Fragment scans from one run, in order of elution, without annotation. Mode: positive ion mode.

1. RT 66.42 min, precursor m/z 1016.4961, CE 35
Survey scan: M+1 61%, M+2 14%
mass/charge:
854.263 998.272 308.194 887.347 836.392 725.187 707.359 980.383 818.219 689.458 461.408 941.566 529.498
intensity:
1000 383 313 272 249 187 150 129 107 95 87 69 65

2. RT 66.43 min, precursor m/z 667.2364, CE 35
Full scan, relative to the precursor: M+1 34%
mass/charge:
505.090 649.285 287.007 535.049 621.071 454.927 437.188 623.656 635.334 407.320 503.212 409.195 330.959 372.883 446.969 542.188 631.438 529.375 593.451 483.232 592.152 290.847 445.929 323.105 366.927 418.960 361.965 361.269
intensity:
1000 844 816 608 281 195 191 151 149 131 126 119 109 108 106 103 102 99 99 87 87 84 83 78 77 74 73 67

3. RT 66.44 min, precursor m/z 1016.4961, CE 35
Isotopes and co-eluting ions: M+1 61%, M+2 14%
mass/charge:
856.213 1000.296 838.390 855.471 309.094 308.026 889.125 310.079 709.071 837.387 871.030 461.283 726.908 982.487 727.639 943.369 641.518 763.283 640.491 827.410 770.304 925.496 530.482
intensity:
1000 556 363 213 198 194 193 160 151 150 113 92 91 89 80 79 73 68 57 54 45 45 40

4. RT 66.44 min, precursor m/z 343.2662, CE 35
mass/charge:
325.235
intensity:
1000

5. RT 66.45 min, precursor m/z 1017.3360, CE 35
mass/charge:
854.213 308.088 998.280 887.199 836.297 725.284 855.312 707.226 999.170 529.353 818.408 980.415 689.346 941.411 461.385 869.467 470.041
intensity:
1000 436 317 251 245 214 153 118 92 82 74 70 61 55 53 50 45

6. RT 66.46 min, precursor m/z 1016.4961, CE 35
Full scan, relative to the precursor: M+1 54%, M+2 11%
mass/charge:
854.199 308.098 998.374 836.371 725.239 887.234 818.391 707.378 529.504 461.396 689.353 980.380 941.272 779.415 869.263 663.499
intensity:
1000 475 441 410 205 199 126 116 115 93 84 77 73 61 56 47

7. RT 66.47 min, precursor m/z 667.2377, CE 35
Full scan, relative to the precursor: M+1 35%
mass/charge:
505.029 287.181 534.947 553.638 649.152 381.152 419.185 633.285 499.189 607.299 271.039 455.269 191.216 648.154 519.400 423.240 471.223 606.692 565.523 579.457 511.302 492.393 639.525 409.368 204.991 493.558 452.977 523.345
intensity:
1000 742 474 331 271 264 250 242 201 200 196 181 174 168 164 149 140 140 124 94 93 88 83 77 76 76 73 73

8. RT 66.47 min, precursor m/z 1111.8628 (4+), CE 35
mass/charge:
1518.829 1518.215 704.778 1012.752 1364.013 648.316 859.811 705.400 696.169 949.247 970.858 1408.215 1413.389 642.529 1574.817 981.467 753.512 1631.615 736.963 687.062 591.162 1550.176 552.617 407.188 1409.010 850.882 1487.161 1188.185
intensity:
1000 927 415 279 276 263 166 165 107 106 97 93 88 74 74 74 71 68 62 61 56 56 54 51 50 50 46 42

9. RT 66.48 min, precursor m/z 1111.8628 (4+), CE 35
mass/charge:
1518.543 1519.390 705.021 1012.950 1363.903 1408.689 648.360 695.822 859.478 1050.512 1517.851 696.524 1413.267 753.656
intensity:
1000 352 340 239 197 96 96 94 80 68 65 54 43 41

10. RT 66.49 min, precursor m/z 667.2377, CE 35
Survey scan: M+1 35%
mass/charge:
506.073 650.111 536.239 582.190 453.243 437.097 587.944 595.187 478.153 439.269 433.064 310.161 635.286 450.381 293.160 223.965 482.491 484.515 498.683 622.264 253.237 612.386 352.373 456.109 505.152 486.087 651.611 594.439
intensity:
1000 874 493 371 323 319 273 222 217 216 209 203 202 191 166 160 156 154 145 145 139 134 131 128 128 128 119 119

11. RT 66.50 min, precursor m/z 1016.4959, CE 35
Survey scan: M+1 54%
mass/charge:
854.308 998.311 308.080 836.396 725.186 887.226 707.292 818.398 461.332 941.298 529.422 980.448 853.681 689.312 779.491 825.264 358.085 470.260 851.324
intensity:
1000 539 527 317 222 201 145 112 101 77 73 73 61 57 56 51 48 48 44

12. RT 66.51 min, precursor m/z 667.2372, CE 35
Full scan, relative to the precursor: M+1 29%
mass/charge:
650.295 610.556 506.163 537.499 532.568 649.215 553.403 439.035 539.145 469.170 608.421 594.246 271.314 651.464 238.955 209.095 623.488 312.302 534.235 407.406 304.203 536.303 454.279 504.390 269.098 492.657 490.773 624.780
intensity:
1000 646 643 398 375 367 341 336 296 266 261 224 222 214 204 199 198 180 178 168 160 153 138 137 135 130 127 127

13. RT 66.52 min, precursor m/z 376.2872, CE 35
mass/charge:
358.231 341.091 340.275 348.170 359.007 215.100 336.916 284.748 301.377 274.295 345.146 352.873 290.993 263.054 159.110 308.795 312.742 121.933 332.362 249.210 273.112 226.262 252.234 312.045 323.008 334.857 139.013 320.146
intensity:
1000 452 403 342 219 174 120 115 110 94 85 82 80 79 69 69 64 62 62 60 59 53 51 49 48 48 46 45

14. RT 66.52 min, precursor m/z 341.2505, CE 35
mass/charge:
323.193 305.166 247.154
intensity:
1000 53 43

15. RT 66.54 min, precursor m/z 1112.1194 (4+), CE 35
mass/charge:
1518.887 1518.107 1012.891 704.777 1364.325 648.394 639.809 705.501 859.646 1050.483 1574.933
intensity:
1000 192 181 180 144 141 63 61 56 55 54

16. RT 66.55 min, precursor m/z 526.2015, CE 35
mass/charge:
507.833 508.615 490.423 459.338 445.244 390.438 259.038 296.169 496.344 295.141 236.263 385.330 464.990 484.910 230.845 339.255 280.066 452.316 363.421 353.310 374.286 187.001 482.019 410.201 428.477 458.688 263.100 380.272
intensity:
1000 436 381 356 291 224 210 206 205 195 184 183 172 171 157 156 151 138 138 134 123 117 110 105 104 104 100 93

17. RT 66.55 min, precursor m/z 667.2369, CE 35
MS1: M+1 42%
mass/charge:
649.687 650.892 440.303 535.834 491.447 455.211 198.163 480.498 552.349 287.220 417.021 632.824 506.199 418.941 367.147 355.363 383.334 593.610 636.528 395.388 477.388 370.667 399.165 566.866 232.103 572.577 407.336 554.411
intensity:
1000 774 537 511 424 410 396 354 345 340 338 316 306 288 286 270 269 257 257 257 257 248 247 238 232 232 229 222

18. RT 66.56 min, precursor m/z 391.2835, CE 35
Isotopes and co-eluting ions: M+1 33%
mass/charge:
148.982 374.249 166.896 150.025 280.057 375.139 279.192 261.248 343.231 231.172 257.066 147.162 314.858 122.951 335.180 211.155 232.289 330.273 170.955 356.289 292.901 346.099 259.239 280.922 362.133 156.004 357.175 332.296
intensity:
1000 449 374 358 349 283 217 195 139 96 93 76 71 66 66 65 63 63 63 61 60 56 56 51 51 49 48 47

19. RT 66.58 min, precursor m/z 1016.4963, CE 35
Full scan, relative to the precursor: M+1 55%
mass/charge:
855.326 999.325 837.219 888.396 308.201 854.454 726.274 309.162 981.328 707.826 708.446 825.568 690.383 870.195 341.074 725.190 470.063 785.218 887.167 780.689 529.341 987.982 942.462 826.437 819.364 769.235 462.410 818.612
intensity:
1000 490 409 398 390 297 231 165 132 127 91 81 81 74 66 66 66 63 60 60 59 58 55 55 55 53 53 48

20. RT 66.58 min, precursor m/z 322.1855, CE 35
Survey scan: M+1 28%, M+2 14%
mass/charge:
304.094 306.100 305.097 111.052 99.097 285.223 275.980 138.970 129.128 261.278 170.974 265.256 281.164 268.264 250.235 254.310 213.130
intensity:
1000 119 108 103 97 89 84 65 65 58 56 54 52 49 42 41 40

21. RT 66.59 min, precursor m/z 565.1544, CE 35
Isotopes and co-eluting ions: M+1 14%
mass/charge:
271.128 433.027
intensity:
1000 420

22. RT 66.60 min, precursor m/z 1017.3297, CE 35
mass/charge:
854.241 307.979 998.332 836.262 887.263 855.357 725.254 707.522 980.245 461.482 941.443 818.442 529.451 689.446 837.161 999.426 869.203 779.355
intensity:
1000 561 390 300 228 222 221 115 108 90 85 81 74 71 59 57 47 46

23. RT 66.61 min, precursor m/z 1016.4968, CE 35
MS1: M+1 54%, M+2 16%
mass/charge:
855.380 999.175 308.167 837.193 854.257 309.179 888.303 726.202 981.383 819.393 887.457 870.254 462.285 942.448 725.292 461.148 852.345 470.292 998.575 766.734 707.445
intensity:
1000 414 411 294 286 235 184 147 113 105 92 91 91 59 55 52 49 49 47 42 40

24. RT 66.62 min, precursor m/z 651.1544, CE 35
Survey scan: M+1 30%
mass/charge:
272.065 271.084 520.206 519.276 566.047 404.170 434.016 476.053
intensity:
1000 978 857 276 102 81 60 47

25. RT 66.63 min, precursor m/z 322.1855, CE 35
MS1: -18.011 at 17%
mass/charge:
304.023 110.952 306.276 305.078 280.277 97.061 98.946 294.342 276.088 187.966 286.150 234.274
intensity:
1000 188 94 82 67 59 56 52 51 50 43 42

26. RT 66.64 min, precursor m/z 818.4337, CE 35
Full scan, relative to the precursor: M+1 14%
mass/charge:
800.326 711.806 643.255 288.211 688.460 786.214 264.054 684.013 517.556 758.177 641.444 520.299 733.551 638.013
intensity:
1000 152 114 75 73 72 72 65 59 57 56 52 46 41

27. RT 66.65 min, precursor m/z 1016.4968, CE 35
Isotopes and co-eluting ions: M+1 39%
mass/charge:
855.278 308.141 999.234 837.259 888.279 309.102 887.198 708.039 854.367 942.198 726.261 981.541 530.540 529.499 819.266 623.283 462.448 690.416 852.318 725.250 836.536 689.482 357.898
intensity:
1000 491 433 315 214 174 167 128 120 120 110 97 91 85 80 61 56 51 49 49 47 46 41

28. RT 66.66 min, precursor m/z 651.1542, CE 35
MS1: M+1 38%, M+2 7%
mass/charge:
520.202 271.011 272.161 519.044 404.101 434.181 566.104 476.101 565.132 634.339
intensity:
1000 989 882 251 72 70 70 50 48 47

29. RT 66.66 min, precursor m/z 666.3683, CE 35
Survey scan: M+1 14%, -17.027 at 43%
mass/charge:
647.619 631.475 648.346 325.067 603.348 584.595 332.337 271.097 629.828 537.323 439.199 343.125 606.207 468.254 525.315 476.182 639.331 566.441 400.112 418.334 440.192 643.255 391.212 232.796 487.203 620.303 307.188 393.042
intensity:
1000 718 624 579 547 468 420 403 399 389 387 380 375 325 310 301 289 288 283 262 258 234 231 222 196 191 183 183

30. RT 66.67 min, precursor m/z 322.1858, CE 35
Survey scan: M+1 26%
mass/charge:
304.146 111.016 304.914 281.033 112.923 264.939 245.295 139.045 101.027 151.057 313.218 193.143 275.082 269.069 295.165 109.096 119.027 261.870
intensity:
1000 279 219 101 85 74 68 68 66 63 61 58 53 53 44 42 42 41

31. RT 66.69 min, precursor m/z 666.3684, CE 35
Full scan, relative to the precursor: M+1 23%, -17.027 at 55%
mass/charge:
325.230 576.258 648.546 630.266 647.888 643.976 632.508 453.389 622.218 649.456 583.848 324.316 326.252 361.195 428.848 221.121 584.574 486.829 530.338 481.207 420.143 541.552 371.298 384.976 373.140 261.013 435.375 302.727
intensity:
1000 897 790 665 586 461 366 333 333 313 294 267 266 266 255 247 219 218 208 198 195 194 185 175 168 159 148 141

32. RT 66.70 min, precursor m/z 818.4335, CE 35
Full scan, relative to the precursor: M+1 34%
mass/charge:
800.045 642.485 800.884 708.910 499.236 618.464 517.652 403.433
intensity:
1000 98 95 74 67 60 53 47

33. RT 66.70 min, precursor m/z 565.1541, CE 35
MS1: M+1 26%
mass/charge:
271.062 433.031
intensity:
1000 409

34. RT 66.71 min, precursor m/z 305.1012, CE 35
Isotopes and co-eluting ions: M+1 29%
mass/charge:
203.000
intensity:
1000

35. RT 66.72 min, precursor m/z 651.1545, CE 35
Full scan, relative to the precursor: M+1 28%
mass/charge:
271.052 519.090 565.007 433.079 403.274
intensity:
1000 612 53 49 44

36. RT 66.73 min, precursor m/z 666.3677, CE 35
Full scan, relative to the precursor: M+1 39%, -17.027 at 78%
mass/charge:
648.283 325.099 486.324 481.303 636.655 233.225 584.813 542.415 491.336 456.457 492.358 188.999 425.288 453.336 419.344 649.281 536.290 468.932 505.276 307.354 436.430 544.175 528.960 486.942 568.069 580.845 394.724 338.815
intensity:
1000 455 239 171 140 139 137 120 111 109 108 96 94 79 77 72 71 71 70 65 61 58 58 57 48 44 44 41

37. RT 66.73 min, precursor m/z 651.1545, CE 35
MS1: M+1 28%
mass/charge:
520.190 272.023 271.087 519.053 566.121 476.228 434.202 404.035 634.000
intensity:
1000 991 877 189 102 74 55 54 42

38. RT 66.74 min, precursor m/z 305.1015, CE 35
mass/charge:
203.017
intensity:
1000

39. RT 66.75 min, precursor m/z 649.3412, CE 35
mass/charge:
271.093 631.379 463.012 487.365 632.334 563.424 605.607 459.440 561.408 209.031 541.194 451.488 484.356 472.971 350.962 323.315 552.557 436.418 244.996 377.029 399.740 343.305 293.203 613.122 465.307 309.277 619.148 308.174
intensity:
1000 889 431 371 307 290 258 226 218 203 175 171 159 158 143 140 137 128 123 119 115 114 114 114 113 110 109 104

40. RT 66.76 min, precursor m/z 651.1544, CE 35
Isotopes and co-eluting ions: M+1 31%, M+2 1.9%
mass/charge:
271.105 519.070 565.118 433.060 403.258
intensity:
1000 556 56 48 42

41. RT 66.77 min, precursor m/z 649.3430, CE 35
mass/charge:
617.073 632.006 631.187 613.865 599.434 562.096 397.014 345.227 433.218 493.000 561.089 307.080 341.078 598.429 445.081 367.962 433.848 563.247 531.509 511.434 595.135 592.554 526.335 271.177 343.345 589.278 467.041 313.235
intensity:
1000 860 838 602 484 472 438 425 397 341 337 308 305 267 254 246 236 227 226 216 214 213 195 192 185 185 182 182

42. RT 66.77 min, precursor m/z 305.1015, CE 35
mass/charge:
202.943
intensity:
1000

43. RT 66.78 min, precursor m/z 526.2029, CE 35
mass/charge:
508.093 354.188 467.089 480.254 325.254 441.412 495.253 517.372 424.490 490.496 301.293 454.697 352.294 423.386 468.318 410.230 463.182 295.276 453.452 491.373 466.096 488.933 288.199 365.310 476.795 337.394 439.990 342.256
intensity:
1000 611 434 379 316 311 269 257 241 226 223 200 195 194 192 180 166 157 142 135 130 130 123 119 114 102 101 101

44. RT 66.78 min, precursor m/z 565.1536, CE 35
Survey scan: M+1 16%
mass/charge:
271.052 433.119
intensity:
1000 398

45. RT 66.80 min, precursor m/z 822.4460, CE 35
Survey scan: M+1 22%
mass/charge:
607.358 463.355 769.392 804.535 737.014 624.676 644.836 497.952 787.254 468.098 750.453 687.248 508.753 635.631 812.853 487.312
intensity:
1000 468 332 197 140 128 114 106 102 94 82 61 60 58 56 48

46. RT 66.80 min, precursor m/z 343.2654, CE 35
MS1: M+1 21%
mass/charge:
325.240 307.217
intensity:
1000 46

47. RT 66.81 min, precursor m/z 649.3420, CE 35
mass/charge:
631.311 544.341 271.160 603.824 406.774 630.464 589.254 567.125 616.649 493.028 320.937 317.202 296.303 309.111 300.957 451.311 604.903 324.786 615.382 619.560 450.170 351.318 533.487 395.202 428.952 441.155 375.040 289.022
intensity:
1000 304 260 242 176 166 164 161 153 143 137 137 119 108 104 104 99 99 98 94 90 90 89 88 88 85 83 75

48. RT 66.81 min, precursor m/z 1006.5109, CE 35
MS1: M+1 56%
mass/charge:
988.315 970.288 844.492 976.605 935.315 806.666
intensity:
1000 120 86 58 56 48

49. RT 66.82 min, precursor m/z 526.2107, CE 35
mass/charge:
508.423 466.183 517.274 509.278 484.276 467.339 494.379 477.871 480.012 471.331 461.930 468.178 189.898 476.308 438.394 432.330 350.406 364.260 315.113 381.016 377.364 425.827 366.286 457.286 464.295 386.298 375.189 389.363
intensity:
1000 906 479 409 395 389 351 284 264 247 231 226 190 189 169 168 156 147 147 140 120 113 113 111 105 98 92 92

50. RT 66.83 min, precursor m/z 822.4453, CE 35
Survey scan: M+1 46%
mass/charge:
607.351 463.299 778.131 804.384 445.309 750.855 690.348 794.772 766.294 702.186 769.370 790.426
intensity:
1000 236 168 93 84 58 58 56 50 43 42 40

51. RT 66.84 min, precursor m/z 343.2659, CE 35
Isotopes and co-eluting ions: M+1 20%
mass/charge:
325.229
intensity:
1000

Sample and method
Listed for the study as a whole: Petroselinum crispum, blank sample
MS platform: LTQ-FT (Thermo Fisher Scientific)
This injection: tissue: shoot; treatment: greenhouse grown; organism: Petroselinum crispum; cultivar: Paramount
Dataset: LC-MS analysis of parsley
